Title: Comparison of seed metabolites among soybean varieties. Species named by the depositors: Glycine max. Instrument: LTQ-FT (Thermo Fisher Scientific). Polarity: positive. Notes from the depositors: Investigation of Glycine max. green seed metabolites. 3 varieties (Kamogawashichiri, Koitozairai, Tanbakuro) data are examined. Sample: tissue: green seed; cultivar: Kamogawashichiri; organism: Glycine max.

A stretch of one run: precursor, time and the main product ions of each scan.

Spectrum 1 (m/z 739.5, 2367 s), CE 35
597.4 100, 598.5 40, 599.5 8

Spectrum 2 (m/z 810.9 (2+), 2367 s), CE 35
665.9 13, 666.6 23, 679.9 56, 680.5 61,
681.5 10, 722.6 31, 727.6 11, 736.4 99,
737.1 100, 787.9 18, 788.5 18, 793.0 19,
1065.5 16, 1164.6 34, 1165.6 25, 1166.7 10,
1221.6 12, 1222.6 9

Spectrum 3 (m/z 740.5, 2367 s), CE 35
597.5 100, 598.5 43, 599.5 9

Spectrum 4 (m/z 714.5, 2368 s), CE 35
534.4 5, 573.5 100, 574.5 38, 600.4 3,
601.4 5, 694.5 2, 695.8 5, 696.4 17

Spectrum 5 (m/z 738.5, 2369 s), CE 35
597.5 100, 598.5 36

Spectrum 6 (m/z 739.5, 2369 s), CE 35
597.5 100, 598.5 44, 599.6 5

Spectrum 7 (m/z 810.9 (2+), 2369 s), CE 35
665.9 12, 666.6 18, 679.8 59, 680.6 47,
722.4 11, 723.2 12, 736.4 100, 737.1 96,
737.9 11, 788.2 23, 792.9 10, 793.6 12,
1065.5 12, 1066.7 9, 1164.6 30, 1165.6 18,
1221.6 15, 1222.6 10

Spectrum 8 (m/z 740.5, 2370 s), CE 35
597.5 100, 598.5 44, 599.5 10

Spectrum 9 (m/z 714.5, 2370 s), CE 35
534.4 4, 573.5 100, 574.6 36, 600.6 2,
601.6 5, 602.5 3, 694.5 2, 695.7 4,
696.4 21

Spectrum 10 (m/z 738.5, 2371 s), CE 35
597.5 100, 598.6 31

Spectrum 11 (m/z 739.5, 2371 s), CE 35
597.5 100, 598.5 38, 599.6 7

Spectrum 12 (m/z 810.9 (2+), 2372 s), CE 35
666.1 19, 667.2 3, 680.1 65, 681.0 17,
722.6 19, 728.1 5, 736.6 100, 737.6 20,
788.1 20, 789.1 6, 793.7 6, 994.5 6,
1065.5 9, 1164.6 18, 1165.6 10, 1166.5 4,
1221.6 10, 1222.7 6

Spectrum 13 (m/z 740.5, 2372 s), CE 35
597.5 100, 598.5 46, 599.5 9

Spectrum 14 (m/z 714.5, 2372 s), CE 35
534.5 3, 573.5 100, 574.6 34, 600.5 3,
601.6 5, 602.5 3, 694.7 2, 695.5 3,
696.4 19

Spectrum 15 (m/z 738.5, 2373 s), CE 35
597.5 100, 598.5 31

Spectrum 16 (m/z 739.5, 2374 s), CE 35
597.5 100, 598.5 38, 599.6 7

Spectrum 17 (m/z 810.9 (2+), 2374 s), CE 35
666.1 30, 680.1 100, 681.1 15, 722.6 24,
727.7 9, 736.4 93, 737.1 94, 738.0 9,
787.9 15, 788.5 17, 793.5 13, 994.6 9,
1065.5 15, 1066.5 8, 1164.7 30, 1165.6 19,
1221.6 15, 1222.6 10

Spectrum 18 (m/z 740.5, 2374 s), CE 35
597.5 100, 598.5 46, 599.5 10

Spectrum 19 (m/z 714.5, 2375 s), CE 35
573.5 100, 574.5 32, 600.7 3, 601.5 3,
602.5 2, 695.9 5, 696.6 19

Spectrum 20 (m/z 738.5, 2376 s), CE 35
597.5 100, 598.5 36

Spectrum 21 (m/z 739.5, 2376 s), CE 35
597.5 100, 598.4 45, 599.6 7

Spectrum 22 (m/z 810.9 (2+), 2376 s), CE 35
666.1 19, 680.1 64, 680.9 11, 722.6 16,
727.9 8, 736.6 100, 737.5 24, 788.2 18,
793.0 6, 793.9 5, 994.5 5, 1065.5 8,
1066.7 5, 1164.6 20, 1165.5 13, 1166.5 5,
1221.6 10, 1222.7 5

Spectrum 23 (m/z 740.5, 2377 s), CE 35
597.5 100, 598.5 42, 599.5 10

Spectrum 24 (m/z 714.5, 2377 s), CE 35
534.5 4, 573.5 100, 574.5 38, 600.6 4,
601.6 5, 696.4 19, 697.3 2

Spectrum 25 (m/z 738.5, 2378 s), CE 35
597.5 100, 598.5 34

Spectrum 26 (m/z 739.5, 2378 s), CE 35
597.4 100, 598.5 45, 599.5 8

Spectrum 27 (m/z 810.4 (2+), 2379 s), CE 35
666.2 15, 667.2 4, 680.1 54, 681.0 13,
722.6 13, 723.5 4, 727.7 4, 736.6 100,
737.6 18, 788.2 20, 793.5 8, 1065.6 9,
1066.7 5, 1164.5 17, 1165.5 12, 1166.6 6,
1221.7 7, 1222.6 7

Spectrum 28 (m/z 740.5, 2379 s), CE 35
597.5 100, 598.5 47, 599.5 10

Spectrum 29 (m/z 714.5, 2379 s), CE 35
573.4 100, 574.5 36, 601.6 6, 695.9 7,
696.6 9

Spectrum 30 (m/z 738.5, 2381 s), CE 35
597.5 100, 598.4 32

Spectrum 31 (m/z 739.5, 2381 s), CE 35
597.5 100, 598.5 40, 599.5 5

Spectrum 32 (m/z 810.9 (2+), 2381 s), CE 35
308.3 4, 666.1 17, 679.9 27, 680.5 30,
681.5 4, 722.6 13, 723.6 4, 727.8 5,
736.6 100, 737.5 12, 788.2 12, 793.1 7,
1065.5 6, 1066.6 4, 1164.6 19, 1165.6 10,
1221.6 6, 1222.7 6

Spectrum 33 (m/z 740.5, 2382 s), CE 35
597.5 100, 598.5 47, 599.5 11

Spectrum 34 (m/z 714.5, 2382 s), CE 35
534.5 3, 573.4 100, 574.5 35, 601.4 4,
695.5 3, 696.3 16

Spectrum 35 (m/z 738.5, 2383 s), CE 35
597.5 100, 598.5 28

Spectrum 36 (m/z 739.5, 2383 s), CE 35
597.5 100, 598.5 45, 599.5 7

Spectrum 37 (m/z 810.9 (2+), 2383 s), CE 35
665.8 7, 666.5 11, 679.9 32, 680.6 37,
681.7 6, 722.4 9, 723.1 10, 727.8 6,
736.6 100, 737.7 13, 788.2 21, 793.6 10,
994.5 6, 1065.5 8, 1066.5 6, 1164.5 18,
1165.6 13, 1221.6 8

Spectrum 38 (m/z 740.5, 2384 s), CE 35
597.5 100, 598.5 47, 599.4 11

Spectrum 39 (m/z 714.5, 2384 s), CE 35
534.4 3, 573.5 100, 574.6 31, 600.5 2,
601.6 8, 696.4 20

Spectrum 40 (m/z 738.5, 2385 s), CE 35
597.5 100, 598.6 33

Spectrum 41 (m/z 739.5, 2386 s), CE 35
597.5 100, 598.5 40, 599.5 10

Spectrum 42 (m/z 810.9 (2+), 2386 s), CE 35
666.1 17, 672.0 5, 680.1 61, 681.1 12,
722.7 16, 723.6 5, 727.9 5, 736.6 100,
737.6 19, 788.2 16, 793.2 8, 994.6 5,
1065.5 6, 1066.4 5, 1164.5 20, 1165.7 8,
1166.7 5, 1221.6 8

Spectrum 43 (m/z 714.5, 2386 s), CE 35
534.4 2, 573.5 100, 574.5 36, 601.6 6,
602.6 3, 695.9 4, 696.6 11

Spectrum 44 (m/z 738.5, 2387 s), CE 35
597.5 100, 598.6 32

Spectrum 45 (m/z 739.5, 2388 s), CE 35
597.5 100, 598.5 39, 599.6 8

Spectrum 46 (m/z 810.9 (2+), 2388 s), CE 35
666.1 20, 667.1 6, 680.0 96, 681.1 17,
722.3 13, 723.2 12, 727.6 6, 736.4 81,
737.1 100, 788.2 23, 793.6 13, 994.5 7,
1065.5 12, 1066.6 10, 1164.6 29, 1165.6 15,
1221.7 11, 1222.6 8

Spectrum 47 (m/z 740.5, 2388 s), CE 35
597.5 100, 598.5 42, 599.5 9

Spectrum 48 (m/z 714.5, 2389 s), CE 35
534.4 2, 573.5 100, 574.5 37, 601.5 6,
602.6 2, 696.3 16

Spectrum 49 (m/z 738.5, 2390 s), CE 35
597.5 100, 598.5 32

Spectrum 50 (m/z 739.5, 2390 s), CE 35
597.5 100, 598.5 40, 599.5 7

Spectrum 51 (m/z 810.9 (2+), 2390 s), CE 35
666.1 15, 680.1 58, 681.0 10, 722.7 14,
727.7 5, 736.7 100, 737.5 16, 788.1 15,
789.2 5, 793.6 8, 994.5 4, 1065.5 8,
1066.5 5, 1164.6 16, 1165.6 10, 1166.5 6,
1221.7 7, 1222.6 4

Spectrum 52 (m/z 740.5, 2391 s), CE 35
597.5 100, 598.5 43, 599.5 10

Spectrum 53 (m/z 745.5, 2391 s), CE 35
308.6 5, 317.4 6, 335.3 5, 337.3 5,
509.8 8, 571.9 6, 572.8 19, 573.5 100,
574.6 7, 601.3 11, 607.3 5, 616.1 5,
656.1 9, 657.6 5, 693.4 5, 694.5 8,
726.5 15, 727.3 10

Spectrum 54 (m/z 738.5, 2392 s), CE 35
597.5 100, 598.5 36

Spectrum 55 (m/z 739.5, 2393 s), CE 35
597.5 100, 598.5 36, 599.6 7

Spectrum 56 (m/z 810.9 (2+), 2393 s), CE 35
666.1 30, 680.1 99, 681.0 17, 722.6 28,
727.7 8, 736.5 100, 737.1 84, 737.9 11,
787.8 14, 788.5 22, 793.3 12, 994.5 8,
1065.6 12, 1066.5 8, 1164.6 29, 1165.6 18,
1221.6 13, 1222.6 11

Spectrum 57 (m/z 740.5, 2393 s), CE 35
597.5 100, 598.5 41, 599.5 11

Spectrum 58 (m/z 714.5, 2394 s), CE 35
534.4 3, 573.4 100, 574.5 35, 600.7 4,
601.5 6, 695.4 3, 696.5 12

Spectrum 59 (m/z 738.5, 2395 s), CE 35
597.5 100, 598.6 31

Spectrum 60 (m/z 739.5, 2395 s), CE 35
597.5 100, 598.5 38, 599.5 7

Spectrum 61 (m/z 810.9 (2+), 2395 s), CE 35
666.1 17, 667.0 3, 680.1 57, 681.0 12,
722.7 15, 728.0 6, 736.6 100, 737.6 17,
788.0 13, 788.9 4, 793.6 7, 994.5 4,
1065.5 11, 1066.6 6, 1164.6 17, 1165.6 13,
1221.6 8, 1222.7 5

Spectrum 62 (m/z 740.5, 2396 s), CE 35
597.5 100, 598.5 46, 599.5 10

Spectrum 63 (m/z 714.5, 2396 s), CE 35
534.4 2, 573.5 100, 574.4 35, 600.9 4,
601.6 7, 602.5 2, 694.5 2, 695.8 5,
696.5 11

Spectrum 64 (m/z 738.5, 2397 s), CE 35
597.4 100, 598.5 38

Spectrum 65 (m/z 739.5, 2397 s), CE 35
597.5 100, 598.5 38, 599.5 7

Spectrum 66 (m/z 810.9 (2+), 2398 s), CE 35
666.1 21, 666.8 7, 680.1 97, 681.1 20,
722.6 30, 723.7 7, 727.8 10, 736.4 100,
737.2 84, 788.2 27, 789.0 7, 793.1 14,
1065.6 14, 1066.5 7, 1164.5 33, 1165.6 20,
1221.7 11, 1222.7 8

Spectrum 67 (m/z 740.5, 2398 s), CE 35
597.5 100, 598.5 43, 599.5 10

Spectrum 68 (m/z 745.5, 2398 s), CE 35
311.3 6, 335.3 14, 337.7 12, 393.5 4,
489.1 6, 547.7 5, 572.7 24, 573.5 100,
574.5 4, 597.7 6, 601.9 14, 610.3 4,
612.3 9, 632.8 6, 658.0 4, 694.0 25,
726.4 5, 727.5 19

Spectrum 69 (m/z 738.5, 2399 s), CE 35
597.5 100, 598.5 36

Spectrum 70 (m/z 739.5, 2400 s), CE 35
597.5 100, 598.5 44, 599.5 8

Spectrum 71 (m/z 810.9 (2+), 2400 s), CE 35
666.1 29, 679.9 70, 680.6 60, 722.6 25,
727.6 14, 736.5 100, 737.1 88, 737.9 14,
788.0 20, 788.8 17, 793.1 12, 794.2 9,
1065.5 16, 1164.6 31, 1165.5 22, 1166.6 8,
1221.6 16, 1222.6 9

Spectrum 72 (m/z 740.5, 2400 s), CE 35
597.5 100, 598.5 42, 599.4 10

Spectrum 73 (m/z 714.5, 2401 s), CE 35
573.5 100, 574.5 36, 600.9 2, 601.5 7,
695.7 4, 696.5 11

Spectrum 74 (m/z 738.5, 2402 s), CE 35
597.4 100, 598.5 40
